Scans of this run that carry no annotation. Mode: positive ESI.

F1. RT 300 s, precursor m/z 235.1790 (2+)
{"masses": [70.0659, 81.0455, 82.0533, 83.0611, 93.0454, 110.0717, 162.1025, 166.0614, 207.1244], "heights": [35, 10, 29, 22, 18, 100, 6, 5, 6]}

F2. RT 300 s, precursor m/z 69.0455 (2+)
{"masses": [69.0456], "heights": [100]}

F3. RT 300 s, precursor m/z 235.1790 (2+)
{"masses": [70.0660, 81.0455, 82.0533, 83.0611, 93.0454, 110.0718, 162.1026, 166.0612, 207.1241], "heights": [36, 10, 29, 24, 17, 100, 8, 7, 8]}

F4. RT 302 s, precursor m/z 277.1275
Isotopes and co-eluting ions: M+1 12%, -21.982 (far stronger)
{"masses": [236.1218, 277.1271], "heights": [3, 100]}

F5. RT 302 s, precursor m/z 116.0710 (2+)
{"masses": [55.0187, 55.0551, 57.0343, 70.0659, 71.0498, 98.0606, 116.0709], "heights": [22, 9, 5, 31, 7, 35, 100]}

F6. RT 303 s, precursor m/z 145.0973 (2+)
{"masses": [64.4173, 86.0607], "heights": [4, 100]}

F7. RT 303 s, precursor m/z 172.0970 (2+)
{"masses": [67.0550, 84.0815, 95.0498, 98.0973, 112.0761, 113.0601, 126.0916, 130.0867, 154.0866, 172.0970], "heights": [8, 45, 12, 8, 36, 8, 84, 40, 29, 100]}

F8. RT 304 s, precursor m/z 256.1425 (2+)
{"masses": [70.0660, 71.0693, 98.0606, 99.0638, 125.0711, 126.0747, 195.1135, 196.1163, 239.1219], "heights": [20, 10, 7, 5, 5, 5, 6, 33, 100]}

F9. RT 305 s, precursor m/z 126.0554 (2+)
{"masses": [53.0394, 80.0501, 108.0449, 126.0553], "heights": [4, 4, 100, 55]}

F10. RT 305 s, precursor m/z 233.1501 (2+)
{"masses": [69.0707, 70.0658, 74.0607, 81.0456, 86.0972, 120.0658, 132.1016, 205.1086, 215.1404, 233.1502], "heights": [4, 5, 17, 5, 100, 7, 8, 5, 7, 15]}

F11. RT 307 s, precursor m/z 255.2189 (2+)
{"masses": [70.0659, 98.0606, 125.0712, 195.1129, 238.1187], "heights": [25, 9, 9, 35, 100]}

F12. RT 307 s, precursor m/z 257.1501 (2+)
{"masses": [70.0659, 71.0692, 98.0605, 195.1131, 196.1171, 197.1186, 240.1240], "heights": [19, 7, 5, 5, 6, 25, 100]}

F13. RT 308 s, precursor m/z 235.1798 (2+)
{"masses": [70.0659, 81.0455, 82.0533, 83.0611, 86.0973, 93.0454, 110.0717, 162.1030, 166.0613, 207.1241], "heights": [41, 11, 32, 25, 6, 17, 100, 8, 11, 9]}

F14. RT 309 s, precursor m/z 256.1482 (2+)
{"masses": [70.0659, 71.0692, 98.0605, 99.0638, 125.0712, 126.0749, 195.1130, 196.1163, 239.1218], "heights": [21, 10, 6, 4, 5, 5, 6, 31, 100]}

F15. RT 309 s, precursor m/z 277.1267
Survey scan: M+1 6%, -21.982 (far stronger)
{"masses": [236.1216, 277.1271], "heights": [1, 100]}

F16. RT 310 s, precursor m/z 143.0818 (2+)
{"masses": [70.0659, 73.0769, 98.0605, 101.0715, 115.0871, 125.0717, 143.0816], "heights": [16, 10, 6, 100, 17, 6, 13]}

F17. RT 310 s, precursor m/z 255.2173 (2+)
{"masses": [70.0659, 98.0606, 125.0712, 195.1130, 238.1188], "heights": [32, 11, 11, 38, 100]}

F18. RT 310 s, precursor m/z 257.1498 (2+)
{"masses": [70.0660, 71.0693, 98.0607, 125.0710, 195.1129, 196.1162, 197.1186, 240.1240], "heights": [23, 9, 5, 4, 7, 7, 29, 100]}

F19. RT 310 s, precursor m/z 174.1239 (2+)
{"masses": [55.0550, 56.0504, 98.0604, 100.0762, 110.0969, 114.0918, 115.0870, 128.1072, 156.1020, 157.0973], "heights": [9, 5, 13, 100, 5, 31, 37, 72, 7, 71]}

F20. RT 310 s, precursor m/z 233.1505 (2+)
{"masses": [70.0659, 74.0608, 81.0455, 86.0971, 120.0658, 132.1020, 187.1440, 205.1084, 215.1396, 233.1494], "heights": [6, 23, 7, 100, 5, 7, 6, 12, 6, 20]}

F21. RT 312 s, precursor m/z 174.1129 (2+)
{"masses": [55.0552, 56.0504, 98.0605, 100.0763, 114.0918, 115.0870, 128.1073, 156.1024, 157.0974, 174.1135], "heights": [7, 5, 10, 100, 22, 30, 54, 5, 57, 12]}

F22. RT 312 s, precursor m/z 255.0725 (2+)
{"masses": [70.0660, 98.0606, 125.0713, 167.1184, 195.1131, 238.1189], "heights": [36, 14, 13, 4, 37, 100]}

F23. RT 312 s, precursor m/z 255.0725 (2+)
{"masses": [70.0659, 98.0606, 125.0712, 167.1181, 195.1130, 238.1188], "heights": [44, 18, 17, 5, 41, 100]}

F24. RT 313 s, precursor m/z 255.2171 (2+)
{"masses": [70.0660, 98.0606, 125.0712, 195.1130, 238.1187], "heights": [26, 9, 8, 35, 100]}

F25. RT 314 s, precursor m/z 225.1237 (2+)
{"masses": [55.0552, 108.0810, 161.1072, 179.1180, 182.0814, 207.1130, 225.1234], "heights": [9, 22, 20, 15, 39, 97, 100]}

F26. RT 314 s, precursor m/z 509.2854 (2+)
{"masses": [70.0659, 98.0606, 125.0712, 167.1181, 195.1128, 238.1187, 255.1453], "heights": [34, 16, 16, 9, 19, 100, 91]}

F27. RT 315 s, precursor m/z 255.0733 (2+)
{"masses": [70.0659, 98.0606, 125.0712, 195.1130, 238.1187], "heights": [31, 12, 10, 33, 100]}

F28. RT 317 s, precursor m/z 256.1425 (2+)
{"masses": [70.0659, 71.0692, 98.0605, 99.0638, 125.0711, 126.0752, 195.1132, 196.1163, 239.1218], "heights": [21, 9, 7, 4, 4, 4, 6, 33, 100]}

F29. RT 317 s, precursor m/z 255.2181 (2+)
{"masses": [70.0660, 98.0606, 125.0712, 167.1182, 195.1131, 238.1188], "heights": [34, 13, 11, 5, 46, 100]}

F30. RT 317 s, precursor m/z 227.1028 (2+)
{"masses": [70.0659, 71.0693, 84.0451, 125.0711, 181.0973, 182.1005, 209.0922, 210.0956, 227.1024], "heights": [69, 4, 27, 7, 41, 5, 100, 21, 10]}

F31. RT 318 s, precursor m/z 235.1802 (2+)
{"masses": [70.0660, 81.0454, 82.0533, 83.0611, 86.0973, 93.0453, 110.0717, 162.1027, 166.0608, 207.1248], "heights": [48, 12, 36, 21, 11, 15, 100, 13, 12, 13]}

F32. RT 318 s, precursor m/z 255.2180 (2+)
{"masses": [70.0659, 98.0606, 125.0711, 195.1131, 238.1187], "heights": [23, 9, 8, 44, 100]}

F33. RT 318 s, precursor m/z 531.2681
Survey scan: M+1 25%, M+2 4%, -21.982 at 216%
{"masses": [277.1274], "heights": [100]}

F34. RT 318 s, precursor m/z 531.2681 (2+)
{"masses": [277.1272], "heights": [100]}

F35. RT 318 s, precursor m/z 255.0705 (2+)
{"masses": [70.0660, 98.0606, 125.0713, 195.1131, 238.1189], "heights": [22, 8, 7, 31, 100]}

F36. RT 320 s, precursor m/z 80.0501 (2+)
{"masses": [53.0395, 80.0503], "heights": [2, 100]}

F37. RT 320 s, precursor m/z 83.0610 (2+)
{"masses": [54.1268, 71.9681, 71.9777, 75.0555, 75.0629, 75.0729, 78.3609, 83.0612, 85.6456, 85.6579], "heights": [17, 20, 18, 18, 25, 18, 24, 100, 18, 19]}

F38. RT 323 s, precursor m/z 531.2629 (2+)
{"masses": [277.1271], "heights": [100]}

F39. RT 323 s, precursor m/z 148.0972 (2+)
{"masses": [60.0454, 70.0661, 71.0500, 77.7362, 77.7881, 81.2267, 85.0193, 88.0764, 100.0759, 130.0865], "heights": [10, 34, 34, 11, 11, 11, 10, 36, 11, 100]}

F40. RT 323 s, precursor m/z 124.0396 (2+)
{"masses": [53.0395, 78.0346, 80.0502, 96.0450, 124.0396], "heights": [1, 4, 14, 8, 100]}

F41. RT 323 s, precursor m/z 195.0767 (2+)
{"masses": [70.0659, 80.0501, 98.0606, 122.0967, 125.0712, 153.0659, 154.0737, 167.1180, 195.0768], "heights": [100, 4, 36, 10, 91, 17, 5, 26, 61]}

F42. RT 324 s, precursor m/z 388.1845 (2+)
{"masses": [115.0544, 128.0623, 129.0701, 130.0653, 156.0808, 183.0919, 184.0758, 229.0974, 315.1707, 388.1865], "heights": [8, 8, 26, 37, 23, 39, 100, 69, 12, 96]}

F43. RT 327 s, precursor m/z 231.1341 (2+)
{"masses": [70.0658, 84.0814, 112.0759, 126.0915, 189.1235, 213.1244, 231.1347], "heights": [12, 71, 7, 100, 12, 11, 13]}

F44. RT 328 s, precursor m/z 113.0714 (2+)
{"masses": [68.0503, 70.0659, 95.0610, 113.0713], "heights": [12, 7, 100, 64]}

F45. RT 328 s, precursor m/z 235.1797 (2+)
{"masses": [70.0659, 81.0454, 82.0532, 83.0611, 86.0970, 93.0452, 110.0717, 162.1024, 166.0612, 207.1244], "heights": [40, 12, 33, 20, 9, 13, 100, 9, 11, 11]}

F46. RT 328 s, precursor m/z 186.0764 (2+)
{"masses": [68.0504, 70.0659, 84.0452, 84.0814, 112.0761, 126.0554, 140.0706, 140.1061, 186.0761], "heights": [6, 6, 4, 4, 31, 5, 100, 8, 27]}

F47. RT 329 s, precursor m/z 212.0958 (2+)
{"masses": [70.0659, 125.0712, 153.0660, 195.0766, 212.0972], "heights": [18, 36, 8, 100, 16]}

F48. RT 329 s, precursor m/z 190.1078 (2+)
{"masses": [84.0815, 85.0655, 86.0608, 102.0919, 144.1021, 144.1383, 148.0971, 162.0549, 172.0968, 190.1080], "heights": [23, 31, 18, 29, 100, 50, 24, 22, 68, 40]}

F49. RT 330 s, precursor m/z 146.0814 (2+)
{"masses": [77.9214, 81.3512, 85.1643, 85.1707, 86.3575, 90.0556, 93.4734, 128.0500, 128.0708, 146.0812], "heights": [16, 14, 18, 14, 15, 100, 15, 53, 47, 43]}

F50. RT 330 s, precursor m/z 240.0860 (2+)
{"masses": [70.0659, 71.0692, 94.0658, 122.0598, 123.0682, 150.0551, 194.0815, 195.1126, 197.1186, 240.0864], "heights": [13, 5, 7, 4, 19, 18, 22, 5, 27, 100]}

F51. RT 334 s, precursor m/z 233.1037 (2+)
{"masses": [56.0503, 69.0705, 74.0608, 86.0971, 132.1020, 136.0504, 187.1441, 205.1084, 215.1390, 233.1037], "heights": [19, 6, 100, 82, 38, 10, 36, 35, 17, 75]}

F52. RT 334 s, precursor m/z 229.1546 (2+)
{"masses": [69.0706, 70.0659, 71.0692, 84.0451, 86.0971, 116.0709, 183.1034, 209.0924, 211.0969, 229.1548], "heights": [5, 81, 4, 5, 57, 100, 6, 4, 23, 46]}

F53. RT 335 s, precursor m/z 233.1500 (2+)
{"masses": [56.0503, 69.0708, 74.0608, 86.0971, 132.1021, 136.0509, 187.1443, 205.1085, 215.1389, 233.1491], "heights": [18, 6, 100, 79, 37, 12, 34, 31, 15, 50]}

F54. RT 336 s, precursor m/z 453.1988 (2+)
{"masses": [70.0659, 84.0451, 125.0713, 181.0974, 209.0921, 227.1026], "heights": [40, 15, 4, 11, 51, 100]}

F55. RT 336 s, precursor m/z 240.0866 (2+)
{"masses": [70.0658, 94.0658, 122.0603, 123.0681, 138.0548, 150.0550, 166.0861, 194.0812, 197.1181, 240.0866], "heights": [5, 7, 5, 19, 2, 19, 3, 20, 7, 100]}

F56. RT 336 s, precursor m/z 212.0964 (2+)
{"masses": [70.0659, 125.0712, 153.0661, 195.0766, 212.0982], "heights": [21, 43, 11, 100, 21]}

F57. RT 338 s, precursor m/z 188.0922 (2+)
{"masses": [60.0454, 83.0498, 84.0453, 111.0443, 126.0549, 128.0707, 129.0548, 142.0867, 170.0811, 188.0920], "heights": [18, 25, 24, 45, 23, 68, 68, 16, 100, 47]}

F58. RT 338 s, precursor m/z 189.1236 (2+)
{"masses": [55.0551, 69.0709, 72.0816, 86.0971, 126.0919, 189.1245], "heights": [11, 4, 95, 100, 4, 13]}

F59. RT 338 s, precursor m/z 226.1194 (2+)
{"masses": [70.0659, 84.0450, 110.0718, 125.0713, 156.0771, 163.0964, 180.1135, 181.0972, 209.0918, 226.1195], "heights": [51, 23, 13, 6, 11, 11, 21, 27, 100, 50]}

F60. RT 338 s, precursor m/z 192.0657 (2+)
{"masses": [86.0607, 105.0011, 128.0496, 132.0479, 133.0321, 146.0601, 174.0561, 192.0660], "heights": [16, 9, 15, 25, 9, 100, 21, 5]}

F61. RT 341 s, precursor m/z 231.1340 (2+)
{"masses": [84.0814, 126.0915, 143.1178, 189.1229, 213.1229, 231.1342], "heights": [73, 100, 4, 13, 12, 12]}

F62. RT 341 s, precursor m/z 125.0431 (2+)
{"masses": [70.0659, 79.0378, 80.0501, 81.0536, 83.0610, 84.0451, 85.0379, 96.0450, 97.0482, 125.0431], "heights": [5, 1, 2, 12, 5, 1, 1, 1, 6, 100]}

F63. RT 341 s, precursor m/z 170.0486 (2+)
{"masses": [70.0659, 72.0815, 90.0919, 96.0814, 111.0445, 124.0758, 128.0708, 142.0865, 152.0706, 170.0481], "heights": [18, 52, 100, 10, 14, 19, 36, 13, 19, 96]}

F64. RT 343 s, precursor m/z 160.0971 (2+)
{"masses": [70.0659, 84.0450, 86.0607, 96.0813, 100.0761, 114.0916, 114.1277, 142.0868, 160.0968], "heights": [10, 13, 61, 9, 74, 100, 11, 14, 51]}

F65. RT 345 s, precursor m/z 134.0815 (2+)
{"masses": [56.0504, 57.0344, 58.9340, 60.0453, 74.0608, 88.0763, 92.0712, 116.0710, 134.0814], "heights": [16, 6, 4, 20, 42, 5, 100, 89, 15]}

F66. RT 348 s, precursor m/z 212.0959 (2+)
{"masses": [70.0660, 125.0713, 153.0660, 195.0766, 212.0955], "heights": [25, 51, 14, 100, 57]}

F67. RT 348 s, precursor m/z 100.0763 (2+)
{"masses": [55.0188, 55.0552, 56.0503, 72.0816, 82.0660, 83.0863, 100.0762, 103.3098], "heights": [2, 2, 13, 1, 4, 2, 100, 1]}

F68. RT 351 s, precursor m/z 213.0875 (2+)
{"masses": [70.0660, 125.0713, 126.0748, 153.0661, 195.0766, 196.0800, 213.0879], "heights": [37, 45, 4, 10, 100, 19, 14]}

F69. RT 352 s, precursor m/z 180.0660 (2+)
{"masses": [94.0658, 95.0498, 105.0452, 120.0812, 136.0760, 138.0548, 162.0547, 180.0656], "heights": [100, 10, 7, 6, 21, 11, 11, 98]}

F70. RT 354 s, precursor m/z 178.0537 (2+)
{"masses": [60.0453, 72.0452, 82.0660, 89.0065, 100.0764, 118.0327, 119.0167, 133.0322, 136.0964, 160.0971], "heights": [100, 72, 22, 26, 39, 55, 23, 36, 37, 98]}

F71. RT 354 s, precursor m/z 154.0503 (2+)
{"masses": [65.0394, 78.0345, 80.0501, 82.0656, 96.0449, 108.0448, 110.0604, 126.0553, 136.0391, 154.0500], "heights": [1, 1, 2, 1, 1, 5, 5, 9, 1, 100]}

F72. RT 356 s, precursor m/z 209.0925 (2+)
{"masses": [70.0659, 84.0451, 110.0717, 125.0712, 181.0970, 209.0906], "heights": [100, 34, 5, 9, 58, 66]}

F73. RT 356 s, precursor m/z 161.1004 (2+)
{"masses": [100.0763, 101.0796], "heights": [41, 100]}

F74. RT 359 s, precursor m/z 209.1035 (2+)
{"masses": [70.0660, 82.0533, 84.0451, 110.0717, 125.0712, 181.0967], "heights": [100, 6, 35, 10, 11, 54]}

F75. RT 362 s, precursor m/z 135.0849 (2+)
{"masses": [57.0538, 60.0453, 73.0654, 74.0606, 75.0643, 78.9263, 92.0711, 93.0745, 96.2205, 117.0745], "heights": [9, 12, 18, 12, 37, 10, 40, 61, 8, 100]}

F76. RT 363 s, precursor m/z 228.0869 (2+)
{"masses": [70.0659, 71.0693, 84.0451, 85.0485, 136.0759, 152.0706, 182.0810, 182.1003, 210.0954, 228.0858], "heights": [44, 25, 15, 12, 23, 12, 19, 33, 84, 100]}

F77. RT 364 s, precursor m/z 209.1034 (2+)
{"masses": [70.0659, 82.0533, 84.0451, 110.0716, 125.0711, 136.0871, 166.0615, 181.0949, 192.0773, 209.1024], "heights": [74, 18, 24, 26, 7, 10, 9, 36, 7, 100]}

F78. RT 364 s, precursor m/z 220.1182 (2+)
{"masses": [70.0297, 72.0451, 72.0816, 90.0556, 116.0347, 124.0760, 174.1130, 184.0973, 202.1077, 220.1181], "heights": [8, 9, 9, 100, 12, 7, 11, 25, 52, 87]}

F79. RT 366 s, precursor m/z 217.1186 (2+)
{"masses": [70.0659, 84.0450, 112.0761, 126.0913, 130.0500, 154.0863, 171.1124, 175.1083, 200.0918, 217.1207], "heights": [41, 25, 42, 20, 45, 100, 22, 9, 83, 41]}

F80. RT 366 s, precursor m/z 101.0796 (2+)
{"masses": [55.0550, 56.0504, 57.0537, 59.0614, 70.6881, 73.0847, 83.0693, 86.3516, 96.2155, 101.0795], "heights": [1, 5, 8, 1, 1, 1, 4, 1, 1, 100]}

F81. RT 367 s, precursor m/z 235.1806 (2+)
{"masses": [58.0660, 70.0659, 82.0532, 83.0610, 86.0971, 93.0453, 110.0716, 235.1800], "heights": [6, 11, 8, 5, 100, 5, 24, 46]}

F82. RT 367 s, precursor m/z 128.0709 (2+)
{"masses": [55.0551, 58.0662, 69.0343, 82.0658, 86.0607, 110.0603, 128.0710], "heights": [11, 5, 14, 100, 31, 5, 56]}

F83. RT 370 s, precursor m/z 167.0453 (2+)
{"masses": [78.0345, 94.0293, 104.0135, 122.0240, 140.0343, 167.0450], "heights": [7, 16, 10, 4, 54, 100]}

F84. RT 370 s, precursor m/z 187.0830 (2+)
{"masses": [72.0816, 90.0920, 98.0970, 99.0559, 115.0505, 128.0710, 129.0744, 144.0769, 159.1129, 170.0470], "heights": [21, 15, 7, 15, 96, 9, 14, 56, 100, 53]}

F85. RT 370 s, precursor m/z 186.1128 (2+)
{"masses": [55.0551, 56.0504, 70.0658, 82.0658, 98.0604, 128.0708, 140.0705, 144.0654, 168.0652, 186.1130], "heights": [6, 7, 5, 34, 7, 100, 7, 12, 5, 13]}

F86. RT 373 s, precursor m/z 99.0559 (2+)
{"masses": [81.0454, 99.0557], "heights": [100, 9]}

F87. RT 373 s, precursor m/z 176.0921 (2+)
{"masses": [70.0659, 71.0498, 74.0607, 85.0655, 88.0764, 130.0864, 130.1228, 134.0812, 158.0812, 176.0919], "heights": [19, 11, 12, 12, 10, 54, 100, 26, 29, 35]}

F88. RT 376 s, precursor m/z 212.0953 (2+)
{"masses": [58.0660, 70.0659, 72.0815, 90.0919, 96.0689, 109.0764, 123.0113, 125.0710, 195.0765, 212.0951], "heights": [6, 2, 4, 2, 2, 4, 3, 2, 4, 100]}

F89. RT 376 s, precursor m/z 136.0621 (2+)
{"masses": [78.4242, 82.0122, 82.0179, 85.7822, 85.7885, 92.0248, 94.0407, 119.0355, 136.0619, 153.5326], "heights": [1, 1, 1, 1, 1, 1, 1, 9, 100, 1]}

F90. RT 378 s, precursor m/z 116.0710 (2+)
{"masses": [55.0187, 60.0453, 70.0660, 74.0609, 81.9287, 85.6977, 85.8048, 94.1710, 98.0607, 116.0710], "heights": [10, 7, 45, 6, 2, 2, 2, 2, 21, 100]}

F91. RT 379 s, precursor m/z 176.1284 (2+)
{"masses": [70.0659, 71.0499, 74.0609, 85.0655, 88.0764, 130.0865, 130.1229, 134.0814, 158.0812, 176.1283], "heights": [39, 32, 8, 9, 20, 100, 72, 27, 11, 24]}

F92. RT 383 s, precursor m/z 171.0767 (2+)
{"masses": [58.0661, 72.0450, 72.0817, 95.0610, 96.0688, 97.0765, 125.0711, 125.1075, 154.0865, 171.0764], "heights": [3, 2, 2, 10, 29, 6, 18, 3, 2, 100]}

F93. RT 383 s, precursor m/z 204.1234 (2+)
{"masses": [56.0504, 69.0708, 70.0659, 112.1127, 144.0658, 145.0691, 158.1177, 186.0762, 204.1237], "heights": [8, 5, 7, 10, 7, 6, 100, 15, 20]}

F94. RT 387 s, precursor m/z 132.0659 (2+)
{"masses": [78.0945, 85.3513, 86.0607, 86.0971, 89.3623, 90.0556, 103.2926], "heights": [5, 4, 11, 31, 5, 100, 4]}

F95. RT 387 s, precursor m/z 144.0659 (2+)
{"masses": [70.0659, 80.0505, 98.0606, 144.0658], "heights": [20, 11, 100, 51]}

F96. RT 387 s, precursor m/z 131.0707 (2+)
{"masses": [57.0708, 67.0551, 69.0706, 83.0499, 85.0654, 88.0224, 95.0498, 107.8783, 113.0601, 131.0715], "heights": [7, 62, 29, 14, 36, 14, 34, 6, 100, 52]}

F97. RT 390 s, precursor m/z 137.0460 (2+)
{"masses": [55.0299, 67.0298, 82.0408, 92.0249, 94.0405, 110.0353, 119.0355, 120.0394, 137.0460], "heights": [1, 1, 2, 1, 4, 9, 8, 1, 100]}

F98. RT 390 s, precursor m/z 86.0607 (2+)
{"masses": [68.0502, 69.0343, 78.5329, 86.0607], "heights": [1, 6, 1, 100]}

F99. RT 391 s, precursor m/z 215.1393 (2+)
{"masses": [55.0551, 70.0659, 72.0815, 116.0709, 169.0973, 179.0819, 197.0925, 215.1394], "heights": [8, 100, 37, 63, 6, 8, 12, 44]}

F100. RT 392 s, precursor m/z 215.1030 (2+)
{"masses": [55.0551, 70.0659, 72.0815, 116.0709, 169.0976, 179.0818, 197.0923, 215.1024], "heights": [7, 100, 38, 63, 7, 8, 13, 38]}

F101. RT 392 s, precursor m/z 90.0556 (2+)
{"masses": [71.8060, 71.8701, 72.0815, 78.1832, 78.2550, 78.2936, 81.6951, 81.7452, 85.5026, 90.0554], "heights": [9, 9, 100, 10, 10, 10, 10, 9, 9, 15]}

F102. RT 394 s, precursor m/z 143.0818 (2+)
{"masses": [68.0503, 81.0455, 95.0610, 125.0713, 143.0816], "heights": [4, 77, 40, 64, 100]}

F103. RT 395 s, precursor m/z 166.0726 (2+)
{"masses": [55.0300, 69.0456, 79.0298, 96.0561, 107.0245, 120.0809, 124.0508, 142.0615, 149.0459, 166.0726], "heights": [1, 1, 1, 1, 2, 1, 8, 1, 13, 100]}

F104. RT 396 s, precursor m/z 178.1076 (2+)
{"masses": [55.0552, 56.0504, 60.0452, 83.0499, 100.0762, 118.0864, 137.0457, 142.0864, 160.0969, 178.1061], "heights": [11, 10, 14, 23, 30, 30, 38, 33, 100, 16]}

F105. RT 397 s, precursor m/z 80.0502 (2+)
{"masses": [53.0394, 80.0502], "heights": [1, 100]}

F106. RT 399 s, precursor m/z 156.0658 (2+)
{"masses": [68.0503, 86.0607, 96.0449, 97.0290, 110.0604, 110.0716, 114.0552, 128.0708, 138.0551, 156.0655], "heights": [21, 100, 14, 10, 14, 7, 75, 73, 30, 91]}

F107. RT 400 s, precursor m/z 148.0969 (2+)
{"masses": [67.0550, 69.0707, 85.0654, 86.0611, 86.3636, 95.0499, 113.0600, 130.0861, 131.0704, 148.0972], "heights": [31, 19, 29, 5, 4, 19, 59, 43, 100, 12]}

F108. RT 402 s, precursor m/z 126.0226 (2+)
{"masses": [78.1936, 81.0455, 81.7106, 84.0452, 85.4557, 85.4632, 85.4699, 108.0118, 109.0404, 126.0221], "heights": [4, 29, 4, 13, 4, 5, 4, 42, 12, 100]}

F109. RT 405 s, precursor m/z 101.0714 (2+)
{"masses": [55.0551, 56.0504, 59.0501, 73.0767, 79.0886, 79.1430, 82.7026, 83.0502, 83.0614, 101.0716], "heights": [100, 37, 22, 71, 7, 7, 10, 9, 17, 60]}

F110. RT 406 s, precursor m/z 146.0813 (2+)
{"masses": [82.0657, 86.0607, 87.0448, 100.0762, 100.1126, 146.0809], "heights": [7, 100, 5, 38, 4, 7]}

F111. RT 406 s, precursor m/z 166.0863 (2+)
{"masses": [103.0547, 120.0811, 124.0507, 149.0460], "heights": [17, 100, 15, 25]}

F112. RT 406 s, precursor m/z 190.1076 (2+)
{"masses": [86.0971, 87.1005, 112.0761, 130.0865, 133.1056, 144.1023, 144.1221, 148.0968, 172.0969, 190.1081], "heights": [9, 11, 9, 9, 13, 44, 17, 10, 100, 38]}

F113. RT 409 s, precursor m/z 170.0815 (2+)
{"masses": [80.0502, 82.0658, 96.0815, 100.0764, 110.0604, 124.0762, 128.0180, 128.0707, 152.0707, 170.0807], "heights": [5, 27, 7, 7, 100, 25, 9, 9, 31, 65]}

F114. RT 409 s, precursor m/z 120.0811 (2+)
{"masses": [91.0547, 93.0706, 95.0495, 103.0547, 105.0450, 120.0811], "heights": [5, 7, 3, 36, 2, 100]}

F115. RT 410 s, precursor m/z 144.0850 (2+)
{"masses": [70.0659, 81.0454, 82.0426, 82.0487, 84.0451, 96.0642, 98.0606, 98.0970, 126.0748, 144.0849], "heights": [16, 29, 11, 56, 37, 43, 78, 14, 60, 100]}

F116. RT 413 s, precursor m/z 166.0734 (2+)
{"masses": [103.0547, 120.0811, 166.0723], "heights": [17, 100, 7]}

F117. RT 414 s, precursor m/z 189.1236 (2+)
{"masses": [69.0707, 75.0561, 86.0971, 98.0602, 130.0505, 132.1021, 143.1180, 144.0657, 147.0760, 189.1232], "heights": [8, 11, 85, 6, 4, 73, 100, 25, 7, 18]}

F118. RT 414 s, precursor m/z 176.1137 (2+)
{"masses": [111.0815, 112.0760, 129.1049, 130.0865, 130.1228, 158.0809, 176.1133], "heights": [16, 7, 100, 12, 25, 21, 8]}

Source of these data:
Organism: Homo sapiens
MS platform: Thermo Q Exactive HF hybrid Orbitrap
Study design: Global polar stool metabolomics in children at high risk of peanut allergy, comparing those who developed peanut allergy with those who stayed tolerant. Stool was sampled in infancy and again in mid-childhood from the same children.
Time: infancy
Material: feces
Clinical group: not peanut allergic (tolerant)
Sample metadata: allergic infant: Tolerant infant; chromatography: HILIC; SeQuant ZIC-pHILIC (150 x 2.1 mm,5um)
Dataset: Stool global metabolite levels in peanut allergy (Part 2)
